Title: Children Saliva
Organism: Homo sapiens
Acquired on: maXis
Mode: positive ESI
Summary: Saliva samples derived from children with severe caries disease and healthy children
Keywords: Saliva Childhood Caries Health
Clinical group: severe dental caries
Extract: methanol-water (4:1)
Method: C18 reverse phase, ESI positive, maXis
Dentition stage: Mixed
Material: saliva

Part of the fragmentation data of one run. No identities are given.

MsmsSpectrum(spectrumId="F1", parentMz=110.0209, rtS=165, moz=np.array([98.514,89.508,99.517]), i=np.array([100.0,46.5,32.8]))

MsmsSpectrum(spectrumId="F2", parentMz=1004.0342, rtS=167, moz=np.array([943.988,1002.523,790.689,944.992,714.112,850.767,840.832,681.049,945.991,453.051]), i=np.array([100.0,19.5,18.4,18.4,18.2,17.8,14.7,14.0,13.8,13.6]))

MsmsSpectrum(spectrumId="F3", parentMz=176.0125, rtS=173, moz=np.array([158.004,158.067,116.978,97.991,130.008,172.041]), i=np.array([100.0,16.1,15.5,14.5,14.5,12.7]))

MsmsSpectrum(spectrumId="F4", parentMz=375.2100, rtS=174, moz=np.array([267.130,343.180,163.072,207.098,177.088,285.143,311.157,283.148,195.100,314.159]), i=np.array([100.0,86.0,68.0,33.7,32.9,31.9,29.3,27.6,27.5,26.9]))

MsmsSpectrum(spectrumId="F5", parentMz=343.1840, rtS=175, moz=np.array([267.132,163.071,195.100,177.092,165.089,283.155,238.107,285.137,279.128,236.126]), i=np.array([100.0,60.5,55.0,47.3,40.7,31.1,29.2,24.7,22.6,20.9]))

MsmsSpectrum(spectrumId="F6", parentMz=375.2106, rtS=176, moz=np.array([267.131,343.183,163.072,285.144,177.089,207.098,361.194,195.097,283.149,311.158]), i=np.array([100.0,77.2,58.1,38.4,35.9,35.1,34.2,28.0,25.6,24.0]))

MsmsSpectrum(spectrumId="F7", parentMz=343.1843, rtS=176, moz=np.array([163.075,207.099,267.132,177.089,165.088,195.098,206.074,268.136,283.151,271.154]), i=np.array([100.0,54.5,52.3,45.1,32.1,31.0,17.7,15.9,14.4,12.9]))

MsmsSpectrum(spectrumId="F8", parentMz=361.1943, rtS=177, moz=np.array([299.161,163.073,177.091,225.118,267.132,195.094,329.160,165.090,250.110,209.109]), i=np.array([100.0,45.3,44.7,42.6,35.5,23.0,21.9,20.3,20.1,19.8]))

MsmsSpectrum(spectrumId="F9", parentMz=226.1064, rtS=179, moz=np.array([163.074,195.101,201.975,173.099,204.968,111.971,164.076,169.087,115.037]), i=np.array([100.0,77.4,44.2,37.8,37.8,33.6,29.0,27.7,27.2]))

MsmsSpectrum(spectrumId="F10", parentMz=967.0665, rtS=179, moz=np.array([922.012,923.020,677.969,565.959,453.955,789.992,424.061,924.007,543.969,259.931]), i=np.array([100.0,18.2,12.3,4.5,4.5,4.4,3.6,3.4,3.3,3.2]))

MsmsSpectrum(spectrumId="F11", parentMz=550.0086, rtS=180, moz=np.array([526.990,538.505,355.178,413.968,527.490,258.965,444.206,357.884,113.963,321.931]), i=np.array([100.0,31.3,26.9,21.3,15.9,14.2,13.6,13.1,12.5,12.5]))

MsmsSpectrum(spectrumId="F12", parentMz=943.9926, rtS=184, moz=np.array([943.990,496.933,610.294,667.939,662.937,723.843,793.894,844.761,754.012,906.595]), i=np.array([100.0,15.1,10.6,8.5,8.1,7.8,6.5,6.5,5.9,5.1]))

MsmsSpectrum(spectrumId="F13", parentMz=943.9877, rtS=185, moz=np.array([943.994,597.989,426.960,619.802,775.650,645.977,845.782,885.726,744.398,241.141]), i=np.array([100.0,17.3,16.4,15.1,14.6,13.6,13.5,13.5,12.7,12.4]))

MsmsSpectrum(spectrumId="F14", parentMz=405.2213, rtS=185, moz=np.array([163.070,267.135,343.188,207.098,177.092,344.192,373.199,285.139,315.149,313.158]), i=np.array([100.0,86.6,83.8,51.3,35.8,33.6,32.9,29.6,28.2,26.7]))

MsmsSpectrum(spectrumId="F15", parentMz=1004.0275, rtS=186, moz=np.array([944.002,642.058,717.208,256.106,774.379,821.749,196.087,905.271,945.153,913.831]), i=np.array([100.0,17.6,17.1,15.5,14.7,14.7,14.1,13.2,13.2,12.8]))

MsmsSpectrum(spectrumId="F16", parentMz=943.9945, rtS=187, moz=np.array([943.992,849.831,297.201,906.865,850.167,477.095,677.285,924.579,838.529,502.710]), i=np.array([100.0,20.1,16.3,14.8,14.4,12.8,10.6,7.5,6.7,6.3]))

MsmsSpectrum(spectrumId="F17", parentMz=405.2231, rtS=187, moz=np.array([267.129,285.144,343.190,163.075,343.175,195.105,361.196,165.090,207.101,283.159]), i=np.array([100.0,65.1,60.4,58.6,58.2,56.7,52.1,47.2,45.9,40.3]))

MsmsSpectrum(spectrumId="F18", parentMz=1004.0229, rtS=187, moz=np.array([943.985,421.832,736.823,944.071,543.930,795.860,639.208,674.889,228.117,255.062]), i=np.array([100.0,22.7,19.4,19.4,18.8,16.4,16.2,15.6,14.7,14.0]))

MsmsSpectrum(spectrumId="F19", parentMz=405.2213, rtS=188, moz=np.array([267.132,207.094,195.101,283.145,343.182,373.193,311.158,163.074,177.088,285.138]), i=np.array([100.0,72.0,61.7,53.0,48.6,45.8,43.3,42.9,40.7,36.8]))

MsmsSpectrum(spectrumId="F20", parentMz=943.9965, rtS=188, moz=np.array([846.848,548.764,755.296,226.102,526.863,808.005,417.082,366.208,855.582,304.258]), i=np.array([100.0,95.1,86.1,82.2,75.3,68.3,67.4,63.4,61.4,59.4]))

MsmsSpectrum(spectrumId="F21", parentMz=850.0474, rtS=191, moz=np.array([808.012,850.045,808.999,257.999,675.989,143.052,267.986,530.291,810.014,688.513]), i=np.array([100.0,66.1,20.4,19.2,18.5,17.8,14.7,14.7,13.1,12.3]))

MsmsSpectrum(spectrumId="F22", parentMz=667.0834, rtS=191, moz=np.array([622.025,623.028,265.934,540.003,622.088,268.987,475.983,629.022,455.971,629.411]), i=np.array([100.0,31.4,13.0,12.3,12.0,11.9,11.6,11.6,10.6,10.4]))

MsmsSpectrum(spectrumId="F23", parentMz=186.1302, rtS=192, moz=np.array([163.117,163.940,145.102,182.135,89.041,145.941,164.148,168.946,143.993,116.973]), i=np.array([100.0,29.0,24.0,21.6,18.1,17.9,15.1,14.0,13.6,12.7]))

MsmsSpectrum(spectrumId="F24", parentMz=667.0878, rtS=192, moz=np.array([622.029,623.023,463.939,128.001,374.020,246.935,607.135,133.062,331.968,477.992]), i=np.array([100.0,16.9,13.7,11.4,10.3,9.7,8.7,8.6,8.5,7.9]))

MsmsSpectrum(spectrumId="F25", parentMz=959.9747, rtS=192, moz=np.array([959.972,701.405,285.884,404.003,654.793,355.161,887.714,333.029,676.966,825.939]), i=np.array([100.0,20.6,19.6,19.0,19.0,17.7,17.7,16.7,16.7,16.0]))

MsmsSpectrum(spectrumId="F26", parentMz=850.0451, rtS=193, moz=np.array([808.000,563.979,417.054,809.007,847.657,544.112,846.760,623.061,561.945,594.900]), i=np.array([100.0,17.5,17.1,16.6,16.2,15.1,14.0,13.1,12.8,12.4]))

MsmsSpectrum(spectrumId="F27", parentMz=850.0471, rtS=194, moz=np.array([807.997,675.987,809.012,483.116,472.945,609.961,487.088,383.015,800.038,228.910]), i=np.array([100.0,16.7,12.7,11.6,9.5,8.5,7.7,7.1,6.8,6.7]))

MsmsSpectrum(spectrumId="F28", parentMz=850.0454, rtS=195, moz=np.array([808.007,809.014,253.968,655.977,850.047,250.907,471.964,140.070,316.037,231.973]), i=np.array([100.0,21.5,14.6,14.5,13.9,11.3,10.8,10.1,9.8,9.5]))

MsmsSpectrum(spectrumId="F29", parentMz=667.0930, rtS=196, moz=np.array([622.026,623.040,421.087,297.137,540.011,293.145,263.950,622.984,255.091,467.760]), i=np.array([100.0,32.7,19.1,17.5,16.0,15.5,14.1,13.5,13.0,11.6]))

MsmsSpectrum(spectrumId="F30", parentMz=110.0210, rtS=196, moz=np.array([110.021,99.017,106.014,102.012,87.002]), i=np.array([100.0,51.0,47.6,46.9,9.5]))

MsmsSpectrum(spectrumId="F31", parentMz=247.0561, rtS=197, moz=np.array([247.055,167.017,245.064,120.084,184.041,191.091,118.066,92.065,131.056,227.058]), i=np.array([100.0,76.8,33.4,27.5,22.7,21.8,19.3,19.0,16.4,15.6]))

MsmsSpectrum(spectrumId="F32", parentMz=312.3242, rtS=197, moz=np.array([85.100,246.099,157.124,129.051,198.228,201.073,113.124,92.050,278.033,245.112]), i=np.array([100.0,93.6,87.2,85.4,79.0,75.3,70.7,56.9,56.9,50.5]))

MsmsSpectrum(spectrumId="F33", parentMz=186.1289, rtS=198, moz=np.array([163.112,164.115,127.095,145.104,162.093,130.123,114.971,171.137,81.067,126.072]), i=np.array([100.0,37.0,32.1,30.1,15.4,13.1,12.9,12.7,12.3,11.4]))

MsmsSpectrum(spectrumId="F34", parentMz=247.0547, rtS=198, moz=np.array([245.061,247.052,167.016,227.048,135.066,187.024,97.103,154.994,227.069,231.157]), i=np.array([100.0,70.2,54.0,27.3,26.0,19.4,19.1,18.0,17.8,17.8]))

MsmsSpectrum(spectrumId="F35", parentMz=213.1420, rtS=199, moz=np.array([213.141,179.101,84.058,114.019,131.933,195.134,129.043,145.041,95.006,196.132]), i=np.array([100.0,35.5,15.5,15.5,13.2,12.9,11.8,11.3,10.6,8.1]))

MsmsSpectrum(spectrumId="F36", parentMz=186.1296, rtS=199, moz=np.array([163.117,145.103,145.084,76.024,132.892,161.970,164.113,161.095,117.976,168.146]), i=np.array([100.0,31.6,25.8,17.8,14.8,14.6,14.6,12.9,11.4,11.2]))

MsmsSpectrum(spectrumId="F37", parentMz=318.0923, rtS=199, moz=np.array([216.051,246.059,318.093,244.064,258.061,226.112,167.012,217.050,184.041,226.052]), i=np.array([100.0,99.3,28.5,23.5,23.5,22.4,20.1,15.5,14.0,13.7]))

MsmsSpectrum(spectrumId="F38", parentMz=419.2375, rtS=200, moz=np.array([239.126,177.089,163.071,207.099,311.154,358.182,315.176,323.154,387.190,414.066]), i=np.array([100.0,79.4,62.5,60.6,50.1,44.9,37.5,33.5,28.3,28.3]))

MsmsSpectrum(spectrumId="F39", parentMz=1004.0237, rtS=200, moz=np.array([943.989,399.685,944.989,87.053,239.124,950.816,944.093,948.395,374.856,400.043]), i=np.array([100.0,24.9,24.7,19.0,18.1,17.6,17.1,16.1,15.7,15.4]))

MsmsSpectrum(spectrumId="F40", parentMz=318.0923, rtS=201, moz=np.array([216.050,246.058,258.057,226.055,187.023,244.068,167.016,259.062,176.981,318.094]), i=np.array([100.0,52.2,13.5,12.2,10.0,9.6,9.2,8.2,7.2,7.0]))

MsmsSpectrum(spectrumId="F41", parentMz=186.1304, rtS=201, moz=np.array([163.114,186.132,127.092,145.106,128.951,103.060,87.080,123.112]), i=np.array([100.0,99.4,52.7,51.3,33.1,21.3,20.5,5.2]))

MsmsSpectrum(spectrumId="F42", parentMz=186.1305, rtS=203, moz=np.array([186.129,163.112,143.959,145.104,127.092,163.933,165.115,145.936,180.942,173.093]), i=np.array([100.0,86.9,42.2,39.4,30.2,28.5,22.1,21.8,19.0,15.6]))

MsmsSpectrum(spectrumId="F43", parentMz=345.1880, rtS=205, moz=np.array([207.100,163.072,269.135,177.091,239.119,209.111,115.073,311.894,315.154,177.126]), i=np.array([100.0,88.5,76.0,44.7,42.1,34.8,25.2,20.7,20.7,20.2]))

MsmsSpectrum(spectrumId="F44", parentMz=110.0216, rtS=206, moz=np.array([110.018,87.003,99.011,89.936]), i=np.array([100.0,56.2,47.9,9.0]))

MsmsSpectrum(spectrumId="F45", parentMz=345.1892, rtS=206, moz=np.array([177.090,207.099,163.072,269.134,283.150,193.083,239.123,178.089,140.065,315.180]), i=np.array([100.0,88.9,59.5,35.4,25.1,20.4,19.3,17.8,8.6,7.1]))

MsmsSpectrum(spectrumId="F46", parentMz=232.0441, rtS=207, moz=np.array([230.047,167.015,232.045,187.021,212.044,131.056,168.018,105.068,121.068,150.946]), i=np.array([100.0,64.8,44.8,44.0,28.2,22.9,14.5,13.9,10.5,9.5]))

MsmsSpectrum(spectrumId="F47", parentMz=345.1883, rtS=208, moz=np.array([207.098,177.086,283.149,163.075,269.133,208.102,239.123,164.077,178.087,240.122]), i=np.array([100.0,92.3,49.0,43.5,39.9,22.5,16.0,14.8,14.8,13.9]))

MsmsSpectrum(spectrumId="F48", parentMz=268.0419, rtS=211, moz=np.array([268.045,175.004,228.922,134.969,195.093,213.157,263.926,183.091,207.102,251.027]), i=np.array([100.0,10.0,10.0,9.8,9.4,7.0,6.4,6.3,6.2,5.9]))

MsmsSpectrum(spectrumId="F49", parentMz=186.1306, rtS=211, moz=np.array([163.115,181.125,181.088,127.095,99.063,164.116,107.086,128.951,145.984,161.904]), i=np.array([100.0,24.5,22.0,20.9,17.7,17.1,15.6,13.9,13.7,13.4]))

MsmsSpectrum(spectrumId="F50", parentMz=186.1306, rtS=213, moz=np.array([163.117,186.129,99.043,127.090,139.105,125.937,127.113,164.111,163.949,146.040]), i=np.array([100.0,60.3,14.2,14.0,14.0,13.0,12.2,9.3,6.4,5.9]))

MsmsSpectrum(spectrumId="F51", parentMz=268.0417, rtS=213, moz=np.array([268.040,155.076,216.030,207.101,251.193]), i=np.array([100.0,20.2,13.2,12.6,6.7]))

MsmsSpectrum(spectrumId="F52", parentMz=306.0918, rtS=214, moz=np.array([246.061,167.018,163.000,226.053,285.095,184.039,80.950,227.059,246.011,288.901]), i=np.array([100.0,87.5,28.4,28.4,25.1,21.4,20.8,20.5,19.6,17.4]))

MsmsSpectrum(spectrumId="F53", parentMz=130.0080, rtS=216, moz=np.array([130.007,111.047]), i=np.array([100.0,21.2]))

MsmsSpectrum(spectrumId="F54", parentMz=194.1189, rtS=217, moz=np.array([149.028,170.913,136.052,135.045]), i=np.array([100.0,53.3,49.2,43.3]))

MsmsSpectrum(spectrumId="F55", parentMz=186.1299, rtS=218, moz=np.array([163.113,186.133,145.106,181.127,179.959,164.116,103.055,162.910]), i=np.array([100.0,52.6,33.4,22.2,18.7,18.2,17.5,13.2]))

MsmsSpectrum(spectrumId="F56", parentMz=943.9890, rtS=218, moz=np.array([944.000,596.929,229.125,140.066,216.103,819.176,716.398,364.065,564.797,265.218]), i=np.array([100.0,21.1,17.0,15.2,15.2,14.6,14.4,13.0,12.5,12.3]))

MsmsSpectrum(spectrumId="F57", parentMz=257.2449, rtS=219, moz=np.array([257.248,241.123,167.055,193.108,201.147,210.981,237.080,91.035]), i=np.array([100.0,49.6,35.8,32.3,24.8,22.6,19.9,4.9]))

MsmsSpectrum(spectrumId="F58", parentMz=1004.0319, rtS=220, moz=np.array([943.990,944.977,448.894,642.953,475.947,778.344,577.104,269.184,407.120,540.758]), i=np.array([100.0,25.1,22.8,21.6,20.3,17.8,17.0,16.3,15.8,14.5]))

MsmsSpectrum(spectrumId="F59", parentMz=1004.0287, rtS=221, moz=np.array([943.997,945.018,944.969,604.834,944.082,871.067,945.074,767.761,229.119,721.816]), i=np.array([100.0,35.6,30.8,19.7,18.2,17.9,17.9,17.2,16.9,16.7]))

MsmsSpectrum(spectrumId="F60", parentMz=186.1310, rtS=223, moz=np.array([163.114,186.127,127.093,181.129,145.103,162.021,163.006,117.980,114.095,145.125]), i=np.array([100.0,55.8,31.9,20.8,14.2,13.0,12.7,12.1,11.3,11.2]))
